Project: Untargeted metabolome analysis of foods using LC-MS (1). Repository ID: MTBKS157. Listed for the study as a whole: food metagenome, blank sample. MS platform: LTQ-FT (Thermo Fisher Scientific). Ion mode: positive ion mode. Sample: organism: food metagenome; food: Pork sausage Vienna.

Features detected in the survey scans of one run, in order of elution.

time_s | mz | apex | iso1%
6061 | 666.603 | 9.5e4 | 39
6063 | 382.237 | 1.3e6 | 22
6063 | 763.468 | 2.1e5 | 49
6074 | 280.263 | 1.6e5 | 18
6076 | 372.253 | 3.7e5 | 22
6090 | 287.258 | 9.9e4 | 21
6093 | 911.807 | 1.1e6 | 64
6093 | 1250.149 | 9.4e4 | -
6096 | 937.862 | 2.9e5 | 70
6098 | 861.792 | 1.7e5 | 55
6100 | 643.588 | 1.5e5 | 38
6102 | 666.603 | 1.8e5 | 44
6112 | 422.269 | 2.9e5 | 29
6117 | 290.248 | 1.5e5 | 17
6124 | 300.290 | 9.4e4 | 22
6125 | 280.263 | 1.2e5 | 16
6131 | 396.253 | 5.4e5 | 23
6131 | 937.844 | 1.7e5 | 62
6132 | 625.558 | 1.6e5 | 35
6132 | 879.802 | 1.0e5 | 69
6134 | 951.843 | 1.0e5 | 67
6136 | 255.232 | 4.3e5 | 10
6136 | 296.258 | 1.3e5 | 23
6136 | 313.273 | 1.0e5 | 34
6137 | 255.230 | 1.4e5 | 15
6140 | 1200.094 | 2.4e5 | 87
6142 | 855.764 | 1.0e5 | 59
6142 | 649.541 | 9.7e4 | 36
6144 | 887.804 | 3.5e6 | 67
6144 | 937.862 | 3.3e5 | 73
6144 | 607.256 | 2.5e5 | 41
6146 | 1250.151 | 1.1e5 | 88
6152 | 651.574 | 1.7e5 | 34
6152 | 963.860 | 1.7e5 | 66
6152 | 266.248 | 1.3e5 | 15
6155 | 266.248 | 1.4e5 | -
6163 | 384.253 | 2.3e5 | 23
6163 | 326.305 | 2.0e5 | 19
6174 | 412.284 | 4.0e5 | 21
6221 | 795.530 | 2.5e5 | 47
6223 | 398.268 | 1.3e6 | 22
6223 | 511.328 | 1.1e5 | 31
6233 | 609.271 | 1.4e5 | 37
6278 | 278.248 | 1.7e5 | 19
6287 | 937.862 | 1.6e5 | 70
6292 | 881.818 | 2.4e5 | 55
6292 | 863.807 | 1.2e5 | 60
6298 | 282.279 | 9.6e5 | -
6298 | 594.563 | 8.0e5 | 35
6298 | 593.275 | 6.7e5 | 34
6298 | 889.823 | 1.6e5 | 58
6307 | 535.838 | 7.7e5 | -
6307 | 494.811 | 2.3e5 | -
6307 | 438.217 | 1.0e5 | -
6309 | 843.093 | 1.2e5 | -
6309 | 614.737 | 1.1e5 | -
6309 | 562.950 | 1.1e5 | -
6309 | 750.201 | 1.1e5 | -
6309 | 964.821 | 1.1e5 | -
6309 | 519.210 | 1.0e5 | 31
6309 | 517.715 | 9.9e4 | -
6309 | 962.240 | 9.9e4 | -
